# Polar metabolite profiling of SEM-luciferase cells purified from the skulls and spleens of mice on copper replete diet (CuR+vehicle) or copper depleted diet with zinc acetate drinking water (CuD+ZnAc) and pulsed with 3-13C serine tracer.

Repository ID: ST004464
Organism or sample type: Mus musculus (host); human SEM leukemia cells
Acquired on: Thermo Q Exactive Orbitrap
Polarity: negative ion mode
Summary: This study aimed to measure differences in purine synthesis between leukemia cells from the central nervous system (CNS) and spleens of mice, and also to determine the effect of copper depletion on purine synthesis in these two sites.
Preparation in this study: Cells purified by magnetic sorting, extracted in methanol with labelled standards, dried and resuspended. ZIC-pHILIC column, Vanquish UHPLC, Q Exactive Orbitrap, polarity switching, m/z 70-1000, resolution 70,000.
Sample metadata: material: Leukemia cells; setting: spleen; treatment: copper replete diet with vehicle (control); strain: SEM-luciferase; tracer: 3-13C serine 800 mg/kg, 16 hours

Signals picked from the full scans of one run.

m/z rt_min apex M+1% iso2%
150.002 2.56 1.2e7 - -
106.041 2.56 5.5e6 - -
121.030 2.60 6.9e6 9 -
94.981 2.62 1.5e7 - -
147.020 2.62 9.6e6 - -
366.971 2.62 8.8e6 - -
122.991 2.62 8.0e6 - -
448.966 2.62 6.7e6 18 -
122.007 2.62 5.8e6 - -
148.994 2.64 7.3e7 7 -
138.986 2.64 1.4e7 - -
136.994 2.64 6.3e6 9 -
161.990 2.64 6.3e6 - -
178.992 2.66 2.4e8 - -
164.989 2.66 4.1e7 - -
120.999 2.66 9.5e6 - -
194.011 2.66 5.8e6 - -
460.905 2.68 8.0e6 - -
220.019 2.68 5.1e6 - -
150.990 2.70 3.8e6 - -
107.991 2.72 1.5e7 - -
124.994 2.72 9.2e6 - -
123.009 2.73 1.8e7 - -
126.968 2.75 3.1e7 - -
136.004 2.77 2.1e7 - -
193.008 2.79 6.5e7 - -
458.910 2.79 4.5e7 17 -
365.976 2.79 3.3e7 - -
151.964 2.79 3.6e6 - -
338.958 2.81 2.3e7 13 14
170.958 2.81 1.6e7 - -
274.985 2.81 1.4e7 13 11
153.007 2.81 7.4e6 - -
291.957 2.81 7.3e6 - -
167.989 2.81 4.7e6 - -
108.975 2.81 4.2e6 - -
92.014 2.81 4.0e6 - -
95.014 2.81 3.9e6 - -
261.959 2.81 3.5e6 - -
228.951 2.83 6.8e7 5 10
122.991 2.83 4.9e7 - -
142.963 2.83 3.7e7 - -
136.004 2.83 2.3e7 - -
382.948 2.83 1.7e7 15 14
82.996 2.83 1.4e7 5 6
153.993 2.83 1.0e7 - -
200.956 2.83 5.9e6 - -
141.955 2.83 3.7e6 - -
426.938 2.85 4.7e8 16 12
184.961 2.85 1.6e8 6 -
154.963 2.85 1.1e8 6 9
292.965 2.85 3.6e7 13 14
123.009 2.85 2.7e7 7 6
114.968 2.85 1.7e7 5 10
289.954 2.85 1.2e7 - -
378.989 2.85 9.7e6 20 -
152.972 2.85 8.2e6 - -
139.989 2.85 7.0e6 - -
150.986 2.85 4.4e6 - -
138.968 2.85 4.1e6 - -
366.980 2.85 4.1e6 - -
126.968 2.87 4.2e7 6 -
410.961 2.89 2.2e7 17 -
212.965 2.89 5.8e6 - -
124.994 2.91 1.6e7 7 -
186.957 2.91 1.5e7 - -
381.971 2.91 1.4e7 18 -
126.968 2.93 3.5e7 - -
168.984 2.93 3.2e7 7 -
319.970 2.93 1.4e7 16 11
822.914 2.93 1.1e7 - -
113.960 2.93 4.3e6 - -
144.959 2.93 4.2e6 - -
128.964 2.95 4.6e6 - -
107.991 2.96 2.8e7 9 -
416.948 2.96 6.3e6 - -
135.986 2.98 9.2e6 - -
155.976 2.98 8.0e6 - -
290.980 2.98 3.9e6 - -
123.009 3.00 1.7e7 - -
124.994 3.00 1.5e7 - -
229.959 3.00 1.4e7 - -
153.992 3.00 1.1e7 - -
164.018 3.00 6.2e6 - -
824.912 3.00 4.5e6 33 -
122.991 3.02 7.1e7 - -
123.986 3.02 4.4e6 - -
823.916 3.02 4.3e6 - -
258.094 3.08 5.8e6 - -
153.992 3.12 1.1e7 - -
813.926 3.12 4.3e6 - -
232.986 3.12 3.9e6 - -
151.981 3.14 7.9e6 - -
152.989 3.16 1.9e8 5 5
110.991 3.16 1.8e8 - -
520.964 3.16 3.7e6 - -
258.009 3.16 3.6e6 - -
394.956 3.17 2.6e7 - -
812.924 3.17 1.0e7 - -
122.991 3.19 7.2e7 - -
205.987 3.19 4.8e7 10 -
140.982 3.19 2.6e7 - -
306.968 3.19 5.1e6 - -
226.009 3.19 4.7e6 - -
352.972 3.21 2.6e7 - -
814.922 3.21 3.6e6 - -
111.994 3.23 1.1e7 - -
307.004 3.23 3.9e6 - -
197.987 3.25 2.2e8 9 6
275.980 3.25 8.4e7 - -
217.987 3.25 2.4e7 - -
170.995 3.25 1.6e7 - -
203.995 3.25 1.3e7 - -
171.015 3.25 8.4e6 - -
139.989 3.27 3.6e7 - -
394.988 3.27 1.0e7 - -
197.481 3.27 8.0e6 - -
257.868 3.27 5.6e6 - -
273.977 3.29 8.1e7 - -
138.020 3.29 3.4e7 - -
129.020 3.29 9.6e6 - -
185.969 3.29 8.8e6 - -
258.004 3.29 6.1e6 - -
177.979 3.29 5.2e6 - -
84.975 3.29 4.1e6 - -
260.988 3.31 3.8e7 - -
199.010 3.31 2.3e7 - -
257.993 3.31 1.9e7 - -
261.975 3.31 1.1e7 - -
112.987 3.31 9.8e6 - -
174.984 3.31 4.8e6 - -
198.002 3.31 4.7e6 - -
258.000 3.33 1.1e7 - -
304.979 3.33 1.1e7 - -
139.989 3.35 3.4e7 - -
229.987 3.37 2.3e8 - -
126.986 3.37 4.1e6 - -
257.952 3.37 3.6e6 - -
232.974 3.40 5.4e7 - -
162.002 3.40 7.5e6 - -
123.994 3.40 5.4e6 - -
395.175 3.40 3.6e6 - -
138.986 3.42 5.4e8 7 -
174.002 3.42 4.9e6 - -
257.982 3.44 4.0e9 14 9
350.976 3.44 3.0e8 15 -
231.990 3.44 3.8e7 - -
207.983 3.44 5.3e6 - -
241.974 3.44 4.0e6 - -
98.991 3.44 3.4e6 - -
261.982 3.46 3.2e7 - -
231.983 3.46 2.1e7 - -
216.979 3.46 1.7e7 - -
234.970 3.46 6.2e6 - -
197.983 3.46 3.5e6 - -
244.974 3.48 1.4e7 - -
277.996 3.48 8.2e6 - -
260.981 3.50 4.8e7 - -
303.975 3.52 6.8e7 - -
230.982 3.52 1.4e7 - -
257.960 3.52 6.1e6 - -
92.998 3.52 3.9e6 - -
258.091 3.54 6.5e6 - -
134.007 3.54 5.2e6 - -
236.969 3.54 4.9e6 - -
200.018 3.56 3.3e7 - -
201.002 3.56 1.1e7 - -
154.997 3.56 4.8e6 - -
110.991 3.58 1.5e8 - -
139.990 3.58 3.7e7 - -
155.000 3.61 3.7e7 - -
212.984 3.61 7.0e6 - -
124.987 3.61 4.1e6 - -
230.990 3.63 2.9e7 - -
227.005 3.63 2.6e7 - -
202.987 3.63 5.7e6 - -
184.023 3.63 3.7e6 - -
91.717 3.63 3.5e6 - -
245.982 3.65 2.3e7 18 -
212.018 3.67 4.9e6 - -
201.992 3.69 9.9e6 - -
262.989 3.69 3.8e6 - -
204.979 3.71 1.3e7 - -
151.981 3.71 1.0e7 - -
228.997 3.73 6.9e6 - -
257.872 3.75 5.9e6 - -
394.757 3.75 3.8e6 - -
173.007 3.77 3.7e6 - -
275.973 3.79 8.2e6 - -
233.977 3.79 5.1e6 - -
259.985 3.81 4.2e8 - -
169.992 3.81 2.2e8 - -
233.982 3.81 3.7e7 - -
171.988 3.81 1.1e7 - -
172.023 3.84 1.4e7 - -
189.992 3.84 7.4e6 - -
306.968 3.84 6.6e6 - -
353.975 3.84 5.6e6 - -
176.984 3.84 3.6e6 - -
309.985 3.88 1.1e7 - -
256.974 3.88 5.8e6 - -
395.180 3.88 3.8e6 - -
301.012 3.90 1.1e7 - -
398.968 3.90 7.0e6 - -
234.985 3.90 5.6e6 - -
259.970 3.90 5.3e6 - -
795.941 3.92 6.5e6 - -
139.986 3.92 5.5e6 - -
140.982 3.96 2.6e7 - -
308.991 3.96 1.0e7 - -
215.995 3.96 1.0e7 - -
257.968 3.98 3.2e7 - -
242.982 3.98 2.6e7 14 -
394.939 3.98 2.3e7 - -
151.981 3.98 9.4e6 - -
200.014 3.98 3.5e6 - -
178.988 3.98 3.5e6 - -
208.974 4.00 5.7e6 - -
397.964 4.02 4.8e7 - -
155.993 4.02 2.6e7 - -
394.993 4.02 2.1e7 - -
352.981 4.02 6.5e6 - -
791.002 4.04 5.5e6 - -
98.743 4.06 6.0e6 - -
382.966 4.06 4.5e6 - -
395.174 4.06 3.7e6 - -
308.982 4.07 6.8e7 - -
139.989 4.07 3.5e7 7 -
394.931 4.07 9.6e6 - -
258.095 4.07 6.9e6 - -
87.995 4.07 5.6e6 - -
153.989 4.07 4.3e6 - -
226.010 4.09 4.5e6 - -
88.107 4.09 3.7e6 - -
106.996 4.11 1.5e7 - -
201.021 4.13 5.6e6 - -
394.758 4.13 4.9e6 - -
205.974 4.15 4.9e6 - -
394.988 4.17 1.5e7 - -
261.996 4.17 6.7e6 - -
232.993 4.17 6.0e6 - -
218.990 4.17 3.7e6 - -
257.996 4.19 2.7e7 - -
277.976 4.19 9.8e6 - -
305.971 4.19 8.7e6 - -
260.969 4.21 6.9e6 - -
168.046 4.21 3.7e6 - -
110.991 4.23 1.3e8 - -
196.979 4.23 7.0e7 4 -
87.885 4.23 3.3e7 - -
175.010 4.23 7.7e6 - -
197.977 4.23 7.4e6 - -
257.868 4.23 6.4e6 - -
154.997 4.23 5.5e6 - -
138.992 4.23 4.7e6 - -
394.751 4.23 4.5e6 - -
321.986 4.23 4.5e6 - -
235.978 4.25 4.9e6 - -
88.105 4.25 4.2e6 - -
139.989 4.27 3.7e7 - -
394.966 4.28 3.3e9 - -
790.943 4.28 9.5e8 34 23
153.997 4.28 5.2e8 - -
396.961 4.28 2.7e8 - -
122.991 4.28 6.0e7 - -
276.988 4.28 4.3e7 - -
87.885 4.28 3.4e7 - -
274.980 4.28 1.3e7 - -
228.979 4.28 6.9e6 - -
225.997 4.28 5.4e6 - -
262.989 4.28 4.1e6 - -
307.990 4.30 9.5e7 - -
87.883 4.30 2.2e7 - -
87.997 4.30 9.9e6 - -
398.957 4.30 6.1e6 - -
258.004 4.30 5.6e6 - -
278.984 4.32 5.8e6 - -
123.999 4.34 1.2e7 - -
395.969 4.36 5.4e8 - -
306.986 4.38 7.5e8 - -
260.993 4.38 3.9e7 - -
124.994 4.38 1.0e7 - -
257.960 4.38 5.7e6 - -
214.987 4.38 5.3e6 - -
394.924 4.38 5.1e6 - -
232.986 4.38 4.1e6 - -
243.985 4.38 3.7e6 - -
188.984 4.40 5.7e6 - -
139.989 4.42 3.5e7 - -
257.971 4.42 2.7e7 - -
262.984 4.42 4.1e6 - -
213.992 4.44 1.7e7 - -
154.985 4.46 6.8e6 - -
228.013 4.48 3.0e7 - -
272.003 4.48 8.3e6 - -
148.994 4.53 9.1e6 - -
229.016 4.55 4.5e6 - -
428.933 4.55 4.2e6 - -
184.961 4.57 9.2e6 - -
269.039 4.57 8.0e6 - -
394.988 4.57 7.2e6 - -
151.981 4.59 6.0e6 - -
228.951 4.59 3.6e6 - -
427.941 4.61 4.8e6 - -
258.092 4.61 3.8e6 - -
178.992 4.63 2.5e7 11 -
130.088 4.65 8.1e6 - -
153.993 4.65 5.5e6 - -
153.992 4.65 4.8e6 - -
339.201 4.65 3.8e6 - -
138.020 4.67 2.2e7 - -
311.169 4.67 5.6e6 - -
137.105 4.71 5.1e6 - -
813.927 4.71 4.2e6 - -
416.948 4.74 7.5e6 - -
426.938 4.76 2.5e7 - -
325.185 4.76 6.3e6 - -
89.025 4.82 7.4e6 - -
110.991 4.94 6.1e7 - -
812.924 4.94 1.2e7 - -
203.083 4.94 3.9e6 - -
89.025 4.97 6.4e6 - -
110.991 5.03 3.9e7 - -
394.988 5.11 6.7e6 - -
395.001 5.13 4.7e6 - -
87.885 5.22 9.9e6 - -
89.025 5.22 7.0e6 - -
139.989 5.24 1.1e7 - -
110.991 5.26 3.5e7 - -
87.885 5.30 9.6e6 - -
177.041 5.30 7.4e6 - -
111.009 5.36 6.8e6 - -
112.988 5.43 1.4e7 - -
110.991 5.45 2.4e7 - -
233.031 5.45 2.0e7 - -
145.014 5.47 7.8e6 - -
139.989 5.47 7.3e6 - -
85.030 5.47 5.7e6 - -
347.026 5.47 4.5e6 - -
129.020 5.49 4.5e7 - -
142.999 5.49 2.9e7 6 -
191.020 5.49 1.4e7 - -
87.885 5.49 8.1e6 - -
99.009 5.53 1.4e7 7 -
111.009 5.53 1.4e7 - -
190.036 5.53 9.3e6 9 -
102.020 5.53 4.6e6 - -
173.009 5.55 3.2e7 - -
112.988 5.55 1.6e7 - -
110.991 5.61 1.5e7 - -
758.971 5.61 8.2e6 - -
391.034 5.63 1.1e7 15 -
409.044 5.63 4.8e6 19 -
155.000 5.65 6.5e6 - -
128.036 5.69 5.1e6 - -
153.997 5.70 1.1e8 - -
116.072 5.80 7.1e6 - -
87.885 5.90 6.5e6 - -
155.001 5.92 5.4e6 - -
394.988 5.94 5.6e6 - -
169.992 5.96 2.7e7 - -
110.991 5.96 1.2e7 - -
87.885 5.96 7.0e6 - -
114.056 6.01 8.6e6 9 -
128.036 6.05 7.0e6 - -
75.009 6.07 1.1e7 - -
89.025 6.07 5.7e6 - -
275.022 6.07 4.3e6 11 -
586.994 6.11 9.3e6 22 9
390.038 6.13 4.2e6 - -
391.034 6.15 1.6e7 14 -
362.994 6.15 1.5e7 - -
275.014 6.15 1.2e7 - -
364.992 6.19 1.2e8 15 7
173.009 6.19 2.6e7 6 -
383.048 6.19 6.3e6 17 -
321.002 6.19 5.5e6 - -
274.001 6.21 1.9e7 14 13
123.999 6.21 5.7e6 7 -
230.011 6.21 5.3e6 18 8
101.025 6.21 5.2e6 - -
518.964 6.21 4.0e6 32 -
119.035 6.21 3.4e6 - -
333.020 6.22 1.1e7 18 13
303.036 6.22 7.3e6 - -
181.992 6.22 6.9e6 8 -
289.029 6.22 5.5e6 15 5
112.988 6.22 4.5e6 - -
423.060 6.22 3.7e6 10 -
129.020 6.24 4.4e7 - -
138.986 6.24 2.6e7 - -
461.075 6.24 9.2e6 - -
99.009 6.24 6.1e6 - -
242.029 6.24 6.0e6 - -
145.014 6.24 4.4e6 - -
138.002 6.24 3.8e6 - -
105.019 6.28 4.9e7 3 1
305.033 6.28 9.5e6 10 -
85.030 6.28 3.6e6 - -
261.062 6.30 1.4e8 11 2
